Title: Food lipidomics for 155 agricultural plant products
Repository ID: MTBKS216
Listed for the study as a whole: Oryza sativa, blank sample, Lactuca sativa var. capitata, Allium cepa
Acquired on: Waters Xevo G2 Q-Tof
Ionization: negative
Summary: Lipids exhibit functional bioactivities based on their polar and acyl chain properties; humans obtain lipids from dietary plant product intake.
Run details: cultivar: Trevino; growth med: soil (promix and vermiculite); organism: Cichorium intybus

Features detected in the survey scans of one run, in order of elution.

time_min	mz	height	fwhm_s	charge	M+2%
13.18	182.920	4.7e2	2	-	-
13.19	137.008	2.4e2	2	-	-
13.20	221.845	3.5e2	2	-	-
13.20	673.469	2.3e2	2	-	-
13.20	136.054	2.1e2	2	-	-
13.20	206.976	2.0e2	2	-	-
13.20	672.470	1.7e2	1	-	-
13.20	693.451	2.8e2	2	-	-
13.20	276.742	2.2e2	2	-	-
13.20	182.922	4.0e2	2	-	-
13.20	106.043	3.0e2	4	-	-
13.20	219.848	1.8e2	1	-	-
13.20	123.057	1.6e2	3	-	-
13.21	130.966	1.9e2	2	-	-
13.22	174.955	5.2e2	5	-	-
13.22	298.994	1.8e2	1	-	-
13.22	166.910	1.6e2	5	-	-
13.23	320.721	2.8e2	3	-	-
13.23	188.972	1.6e2	2	-	-
13.23	123.060	2.1e2	4	-	-
13.23	320.716	1.7e2	3	-	-
13.24	276.742	1.7e2	3	-	-
13.24	137.015	1.6e2	4	-	-
13.24	174.963	4.3e2	3	-	-
13.25	180.926	6.1e2	2	-	-
13.25	671.457	3.9e2	1	-	-
13.25	180.838	5.2e2	3	-	-
13.25	669.451	2.1e2	2	-	-
13.26	182.915	2.4e2	2	-	-
13.27	162.839	1.7e2	5	-	-
13.27	166.907	1.9e2	2	-	-
13.28	695.469	2.2e2	3	-	-
13.29	134.865	4.8e2	6	-	-
13.29	137.010	2.0e2	2	-	-
13.30	134.871	3.4e2	3	-	-
13.30	671.458	2.3e2	2	-	-
13.30	274.743	1.9e2	2	-	-
13.31	232.765	2.4e2	2	-	-
13.31	180.923	7.0e2	6	-	-
13.31	210.943	3.3e2	3	-	-
13.31	672.468	1.9e2	4	-	-
13.32	276.740	3.4e2	2	-	-
13.32	174.960	2.6e2	3	-	-
13.32	166.904	1.7e2	3	-	-
13.33	210.951	4.4e2	5	-	-
13.33	160.841	3.1e2	1	-	-
13.33	671.472	2.4e2	3	-	-
13.33	146.965	1.5e2	2	-	-
13.33	280.818	1.5e2	2	-	-
13.33	205.937	1.5e2	2	-	-
13.34	106.044	1.7e2	1	-	-
13.34	187.863	2.1e2	3	-	-
13.34	136.863	4.0e2	2	-	-
13.35	669.448	2.0e2	2	-	-
13.37	109.041	5.8e2	6	-	-
13.37	256.955	1.7e2	2	-	-
13.37	180.836	5.0e2	2	-	-
13.37	174.954	3.2e2	3	-	-
13.37	221.841	1.6e2	3	-	-
13.38	228.973	1.7e2	1	-	-
13.38	228.982	3.5e2	2	-	-
13.38	205.937	2.7e2	2	-	-
13.39	130.042	2.0e2	2	-	-
13.39	219.847	1.9e2	1	-	-
13.39	146.938	1.5e2	2	-	-
13.39	278.737	1.9e2	2	-	-
13.39	232.765	2.5e2	2	-	-
13.39	212.895	2.2e2	2	-	-
13.39	134.037	1.7e2	3	-	-
13.40	137.008	1.6e2	2	-	-
13.40	144.882	2.2e2	5	-	-
13.41	102.948	2.7e2	1	-	-
13.41	230.768	2.5e2	2	-	-
13.41	168.907	1.7e2	2	-	-
13.41	176.843	5.9e2	2	-	-
13.42	298.997	4.4e2	2	-	-
13.42	187.866	1.8e2	2	-	-
13.43	136.863	3.9e2	7	-	-
13.43	109.045	3.6e2	2	-	-
13.44	134.866	7.2e2	26	-	-
13.44	695.467	2.7e2	3	-	-
13.44	160.843	2.2e2	2	-	-
13.44	234.762	3.9e2	1	-	-
13.45	203.936	3.2e2	2	-	-
13.45	162.840	3.0e2	2	-	-
13.45	693.462	1.7e2	2	-	-
13.46	174.960	3.3e2	3	-	-
13.46	180.838	5.8e2	2	-	-
13.46	187.859	2.1e2	1	-	-
13.46	320.721	2.0e2	2	-	-
13.46	184.920	1.7e2	2	-	-
13.46	230.978	1.5e2	2	-	-
13.48	206.974	2.9e2	3	-	-
13.48	219.846	2.8e2	3	-	-
13.48	174.955	2.2e2	2	-	-
13.49	318.720	2.0e2	2	-	-
13.49	136.048	1.7e2	1	-	-
13.49	138.018	1.9e2	2	-	-
13.50	671.485	2.1e2	2	-	-
13.51	320.722	2.4e2	2	-	-
13.51	230.768	2.0e2	1	-	-
13.51	166.906	2.0e2	3	-	-
13.51	322.714	2.5e2	2	-	-
13.51	182.917	5.0e2	2	-	-
13.51	693.456	2.0e2	4	-	-
13.51	197.809	1.6e2	2	-	-
13.52	671.464	4.0e2	2	-	-
13.52	187.862	1.5e2	1	-	-
13.53	210.951	5.9e2	2	-	-
13.54	219.840	2.5e2	2	-	-
13.54	184.916	2.4e2	2	-	-
13.54	109.040	5.7e2	7	-	-
13.55	278.741	3.2e2	1	-	-
13.55	178.978	1.8e2	1	-	-
13.55	136.861	3.8e2	1	-	-
13.55	256.959	1.6e2	2	-	-
13.56	694.458	2.5e2	1	-	-
13.56	341.048	2.3e2	3	-	-
13.56	144.883	1.6e2	2	-	-
13.56	182.923	5.6e2	2	-	-
13.56	205.938	3.0e2	1	-	-
13.56	210.955	2.8e2	2	-	-
13.57	274.740	2.0e2	1	-	-
13.57	276.741	3.7e2	3	-	-
13.57	184.919	2.0e2	1	-	-
13.57	203.940	1.7e2	2	-	-
13.58	134.036	1.5e2	2	-	-
13.58	142.881	4.0e2	2	-	-
13.58	146.880	1.8e2	1	-	-
13.59	322.711	1.9e2	1	-	-
13.59	176.845	5.8e2	2	-	-
13.59	228.975	1.8e2	1	-	-
13.60	166.912	4.1e2	3	-	-
13.61	210.948	5.6e2	3	-	-
13.62	160.841	1.8e2	2	-	-
13.62	178.977	2.1e2	5	-	-
13.63	671.466	3.3e2	2	-	-
13.63	232.769	2.3e2	3	-	-
13.63	162.842	2.4e2	2	-	-
13.64	136.863	3.9e2	5	-	-
13.64	695.456	2.7e2	3	-	-
13.66	322.718	1.5e2	2	-	-
13.66	180.841	4.7e2	3	-	-
13.67	219.851	3.1e2	3	-	-
13.67	341.046	2.7e2	5	-	-
13.67	182.921	5.9e2	5	-	-
13.67	221.842	1.6e2	2	-	-
13.68	142.881	2.0e2	1	-	-
13.68	320.714	2.6e2	2	-	-
13.68	206.978	2.0e2	1	-	-
13.68	106.041	2.1e2	2	-	-
13.69	176.843	7.3e2	7	-	-
13.69	232.762	6.2e2	3	-	-
13.69	174.956	3.2e2	2	-	-
13.69	322.714	2.0e2	2	-	-
13.69	109.042	4.9e2	8	-	-
13.70	278.735	1.8e2	3	-	-
13.70	180.839	4.2e2	3	-	-
13.70	144.880	2.3e2	2	-	-
13.71	168.905	1.6e2	4	-	-
13.71	299.000	2.5e2	2	-	-
13.71	219.845	2.4e2	5	-	-
13.72	276.739	1.9e2	2	-	-
13.72	180.841	3.2e2	2	-	-
13.73	136.051	1.6e2	2	-	-
13.74	252.994	2.6e2	2	-	-
13.75	695.476	2.2e2	2	-	-
13.75	124.050	2.1e2	2	-	-
13.75	232.763	3.9e2	2	-	-
13.75	276.738	3.1e2	3	-	-
13.75	162.840	2.0e2	3	-	-
13.76	187.863	3.8e2	2	-	-
13.76	174.957	2.1e2	1	-	-
13.77	320.721	1.9e2	2	-	-
13.77	234.760	3.3e2	1	-	-
13.77	180.838	4.4e2	2	-	-
13.77	223.800	2.8e2	1	-	-
13.77	203.939	1.7e2	3	-	-
13.78	228.982	1.7e2	2	-	-
13.79	182.956	2.1e2	2	-	-
13.79	106.040	1.6e2	3	-	-
13.81	230.764	1.6e2	3	-	-
13.82	136.864	5.0e2	2	-	-
13.82	299.006	3.0e2	1	-	-
13.82	276.742	2.2e2	2	-	-
13.82	137.008	1.6e2	4	-	-
13.82	168.904	3.2e2	2	-	-
13.82	219.847	3.2e2	4	-	-
13.83	693.451	2.0e2	2	-	-
13.83	197.809	1.9e2	4	-	-
13.83	274.747	1.7e2	2	-	-
13.84	320.714	1.8e2	1	-	-
13.84	341.048	2.2e2	4	-	-
13.85	160.837	2.0e2	2	-	-
13.85	137.012	2.7e2	1	-	-
13.86	132.871	4.2e2	3	-	-
13.86	252.995	2.2e2	1	-	-
13.87	256.955	1.9e2	1	-	-
13.87	123.056	2.9e2	2	-	-
13.87	671.471	1.9e2	2	-	-
13.88	162.836	4.2e2	3	-	-
13.88	180.841	4.0e2	2	-	-
13.88	230.766	1.9e2	2	-	-
13.88	137.007	1.9e2	1	-	-
13.88	184.918	1.7e2	1	-	-
13.89	109.041	4.7e2	4	-	-
13.89	695.466	2.6e2	1	1	-
13.89	195.811	1.6e2	2	-	-
13.91	203.942	1.5e2	1	-	-
13.92	162.840	2.1e2	3	-	-
13.92	180.838	4.9e2	3	-	-
13.92	671.479	2.8e2	2	-	-
13.92	219.848	2.2e2	2	-	-
13.92	178.976	2.1e2	4	-	-
13.92	106.040	1.6e2	1	-	-
13.93	320.712	2.9e2	2	-	-
13.93	232.766	3.3e2	3	-	-
13.93	341.050	2.6e2	1	-	-
13.94	136.863	2.9e2	4	-	-
13.94	132.868	7.1e2	8	-	-
13.95	160.843	2.8e2	3	-	-
13.95	322.711	2.6e2	3	-	-
13.96	320.724	1.8e2	1	-	-
13.96	195.811	1.6e2	2	-	-
13.96	221.846	1.5e2	3	-	-
13.96	276.742	2.8e2	3	-	-
13.96	187.863	2.3e2	5	-	-
13.96	174.956	2.2e2	1	-	-
13.96	148.052	1.7e2	2	-	-
13.97	109.040	7.3e2	4	-	-
13.98	180.835	6.3e2	2	-	-
13.99	221.841	2.7e2	3	-	-
13.99	120.057	2.3e2	1	-	-
13.99	182.957	1.7e2	4	-	-
14.00	232.760	2.8e2	2	-	-
14.00	178.979	2.6e2	4	-	-
14.00	162.839	2.2e2	4	-	-
14.01	136.864	4.0e2	3	-	-
14.01	195.808	2.4e2	2	-	-
14.01	174.952	1.9e2	3	-	-
14.01	166.914	1.8e2	3	-	-
14.01	320.724	1.5e2	3	-	-
14.02	693.450	2.3e2	3	-	-
14.02	276.740	2.4e2	1	-	-
14.03	210.899	2.3e2	3	-	-
14.03	219.846	2.1e2	4	-	-
14.03	160.842	2.0e2	3	-	-
14.04	210.952	5.7e2	4	-	-
14.04	341.046	2.9e2	2	-	-
14.04	232.764	2.8e2	2	-	-
14.04	137.012	2.2e2	3	-	-
14.04	148.050	1.6e2	1	-	-
14.04	256.952	1.5e2	3	-	-
14.04	221.843	1.7e2	3	-	-
14.05	182.922	6.2e2	5	-	-
14.05	132.867	4.5e2	2	-	-
14.05	144.881	2.2e2	2	-	-
14.05	234.761	2.0e2	3	-	-
14.06	106.044	2.5e2	3	-	-
14.06	184.920	1.7e2	1	-	-
14.06	256.963	1.5e2	2	-	-
14.06	160.846	1.8e2	2	-	-
14.07	178.976	3.2e2	2	-	-
14.07	189.859	2.7e2	1	-	-
14.08	195.817	1.6e2	3	-	-
14.08	132.869	6.9e2	3	-	-
14.08	341.049	2.8e2	3	-	-
14.08	219.851	1.6e2	2	-	-
14.09	324.717	1.7e2	2	-	-
14.09	144.882	1.5e2	3	-	-
14.10	320.724	2.5e2	3	-	-
14.10	210.897	2.0e2	2	-	-
14.11	214.966	1.7e2	2	-	-
14.12	160.842	2.1e2	3	-	-
14.12	322.716	3.6e2	2	-	-
14.12	221.843	2.4e2	2	-	-
14.12	174.953	2.1e2	2	-	-
14.12	146.963	1.5e2	2	-	-
14.13	136.863	1.8e2	2	-	-
14.14	134.867	5.3e2	5	-	-
14.14	180.922	5.6e2	3	-	-
14.14	219.847	3.3e2	5	-	-
14.15	210.953	5.2e2	8	-	-
14.15	232.768	2.0e2	2	-	-
14.15	671.471	3.0e2	1	-	-
14.16	182.923	4.6e2	2	-	-
14.16	195.812	1.5e2	2	-	-
14.16	110.037	1.6e2	4	-	-
14.16	136.861	2.3e2	1	-	-
14.17	146.942	2.9e2	1	-	-
14.17	113.038	2.2e2	2	-	-
14.17	197.807	2.1e2	1	-	-
14.17	168.992	1.9e2	2	-	-
14.18	671.456	2.2e2	2	-	-
14.19	106.038	1.8e2	4	-	-
14.19	324.712	1.8e2	2	-	-
14.19	174.957	1.8e2	1	-	-
14.19	162.844	1.7e2	2	-	-
14.20	180.926	4.9e2	4	-	-
14.20	221.838	2.5e2	1	-	-
14.20	322.720	2.0e2	4	-	-
14.21	219.849	6.3e2	2	-	-
14.21	221.845	2.3e2	1	-	-
14.21	295.039	2.0e2	1	-	-
14.21	178.978	1.6e2	1	-	-
14.22	106.040	4.7e2	2	-	-
14.22	180.844	3.8e2	1	-	-
14.22	123.058	2.4e2	2	-	-
14.22	182.952	1.6e2	2	-	-
14.23	182.925	5.1e2	2	-	-
14.23	219.841	3.9e2	2	-	-
14.23	695.465	2.5e2	3	-	-
14.23	232.766	1.7e2	1	-	-
14.24	219.851	3.1e2	2	-	-
14.24	197.811	2.3e2	2	-	-
14.24	276.748	1.6e2	2	-	-
14.24	142.884	1.9e2	1	-	-
14.25	109.042	5.3e2	9	-	-
14.26	180.839	6.0e2	2	-	-
14.26	206.978	2.3e2	2	-	-
14.26	160.843	2.6e2	3	-	-
14.27	278.739	3.5e2	1	-	-
14.28	136.862	3.3e2	1	-	-
14.28	137.010	1.7e2	2	-	-
14.29	178.977	2.0e2	2	-	-
14.30	671.465	2.4e2	3	-	-
14.30	221.843	1.9e2	3	-	-
14.30	182.922	4.8e2	3	-	-
14.31	162.837	2.4e2	2	-	-
14.31	252.993	3.1e2	2	-	-
14.31	174.956	2.5e2	3	-	-
14.31	134.866	4.4e2	6	-	-
14.32	180.926	4.4e2	2	-	-
14.32	162.845	3.6e2	1	-	-
14.32	160.847	2.0e2	2	-	-
14.32	187.862	1.9e2	4	-	-
14.32	341.052	1.8e2	4	-	-
14.33	144.882	2.2e2	2	-	-
14.33	341.041	2.2e2	2	-	-
14.34	276.744	2.6e2	2	-	-
14.34	322.706	2.2e2	3	-	-
14.34	206.971	3.3e2	2	-	-
14.34	136.865	1.7e2	3	-	-
14.34	168.904	1.6e2	2	-	-
14.36	210.950	3.8e2	3	-	-
14.36	134.871	3.5e2	3	-	-
14.36	669.455	1.8e2	2	-	-
14.36	299.002	1.9e2	2	-	-
14.36	137.012	1.8e2	4	-	-
14.37	160.843	1.9e2	3	-	-
14.37	160.839	2.7e2	2	-	-
14.38	180.837	5.1e2	3	-	-
14.38	195.813	3.6e2	2	-	-
14.38	137.008	1.5e2	1	-	-
14.38	276.739	2.3e2	3	-	-
14.38	142.881	1.7e2	3	-	-
14.39	232.763	4.0e2	1	-	-
14.40	221.845	2.6e2	2	-	-
14.41	134.868	3.9e2	2	-	-
14.41	100.936	1.9e2	2	-	-
14.42	180.925	4.3e2	4	-	-
14.42	230.764	2.3e2	1	-	-
14.42	261.893	1.6e2	1	-	-
14.43	671.458	2.8e2	1	-	-
14.43	134.036	1.5e2	3	-	-
14.43	320.718	3.9e2	2	-	-
14.43	162.842	2.2e2	2	-	-
14.43	141.865	1.6e2	3	-	-
14.44	197.811	2.0e2	4	-	-
14.45	146.940	1.6e2	1	-	-
14.45	160.844	1.6e2	5	-	-
14.46	210.945	6.4e2	2	-	-
14.47	219.847	3.2e2	2	-	-
14.47	195.809	3.8e2	1	-	-
14.47	206.972	3.4e2	2	-	-
14.47	144.877	1.5e2	2	-	-
14.48	252.997	2.5e2	1	-	-
14.48	136.862	2.0e2	1	-	-
